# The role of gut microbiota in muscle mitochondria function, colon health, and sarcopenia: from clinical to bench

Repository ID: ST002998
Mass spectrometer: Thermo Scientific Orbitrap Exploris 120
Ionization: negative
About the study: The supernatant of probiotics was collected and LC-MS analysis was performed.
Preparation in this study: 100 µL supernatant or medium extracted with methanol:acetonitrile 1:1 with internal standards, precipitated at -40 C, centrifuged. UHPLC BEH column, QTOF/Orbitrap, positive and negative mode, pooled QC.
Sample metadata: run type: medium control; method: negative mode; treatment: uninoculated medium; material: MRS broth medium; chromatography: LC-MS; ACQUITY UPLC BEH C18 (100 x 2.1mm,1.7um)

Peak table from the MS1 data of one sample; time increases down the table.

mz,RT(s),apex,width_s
582.3,179,3.9e5,9
447.2,180,1.5e6,3
543.2,180,1.5e6,3
270.1,180,6.2e5,7
575.3,180,4.2e5,5
283.3,180,3.7e5,10
549.3,180,3.5e5,5
589.3,180,2.8e5,7
474.2,180,1.8e5,7
247.1,181,1.4e6,3
332.1,181,9.8e5,3
272.1,181,9.4e5,5
348.1,181,5.4e5,5
551.3,181,1.9e6,7
531.3,181,9.5e5,6
371.2,181,9.1e5,7
292.1,181,8.4e5,8
514.2,181,8.0e5,3
196.1,181,7.3e5,3
519.3,181,6.1e5,9
533.3,181,5.5e5,5
849.5,181,5.1e5,5
505.3,181,4.6e5,5
625.4,181,4.3e5,9
452.2,182,1.6e6,3
501.3,182,1.4e6,3
672.3,182,1.2e6,7
202.1,182,9.2e5,4
464.2,182,8.6e5,5
163.0,182,7.0e5,5
598.3,182,5.1e5,3
347.1,183,1.4e6,3
279.1,183,1.1e6,3
499.2,183,9.0e5,4
281.2,183,2.5e5,19
438.2,184,1.9e6,3
73.0,184,1.6e6,13
237.1,184,1.5e6,5
282.1,184,9.1e5,3
479.7,184,7.4e5,4
527.3,184,6.9e5,3
97.0,184,6.8e5,5
960.5,184,4.1e5,2
221.1,185,1.2e6,3
277.0,185,9.1e5,2
238.1,185,7.2e5,3
435.0,185,1.5e6,3
255.2,185,6.5e5,7
192.0,185,3.8e5,2
365.0,185,3.3e5,2
398.2,186,3.6e5,2
294.1,186,3.5e5,3
504.3,186,3.1e5,5
281.1,186,2.3e5,10
148.0,186,8.1e4,3
701.9,187,1.5e6,3
844.8,187,1.5e6,3
228.1,187,1.0e6,5
140.0,187,9.8e5,3
940.8,187,9.7e5,3
799.9,187,8.6e5,3
605.9,187,8.1e5,3
410.0,187,7.8e5,3
942.8,187,6.2e5,3
703.9,187,5.3e5,3
1038.8,187,4.5e5,3
335.9,187,4.4e5,3
982.7,187,3.7e5,3
598.3,187,3.7e5,3
846.8,187,3.6e5,3
1040.8,187,3.6e5,3
433.9,187,3.6e5,3
267.1,187,3.5e5,3
590.8,187,3.1e5,4
944.8,187,2.3e5,3
1078.7,187,1.9e5,3
534.9,187,1.8e5,3
408.9,187,1.6e6,4
310.9,187,1.1e6,4
686.8,187,1.0e6,4
784.8,187,9.9e5,3
786.8,187,7.1e5,3
588.8,187,6.8e5,4
688.8,187,6.6e5,4
882.8,187,6.5e5,3
884.8,187,5.7e5,3
508.9,187,4.9e5,4
410.9,187,4.7e5,4
356.9,187,4.7e5,3
980.7,187,4.3e5,3
1080.7,187,2.4e5,3
436.9,187,2.4e5,4
788.8,187,2.0e5,3
886.8,187,1.8e5,3
325.1,187,1.6e5,4
561.9,187,1.3e5,5
535.3,187,1.2e5,3
312.9,188,1.9e5,4
641.2,188,1.1e5,3
83.0,189,5.3e5,18
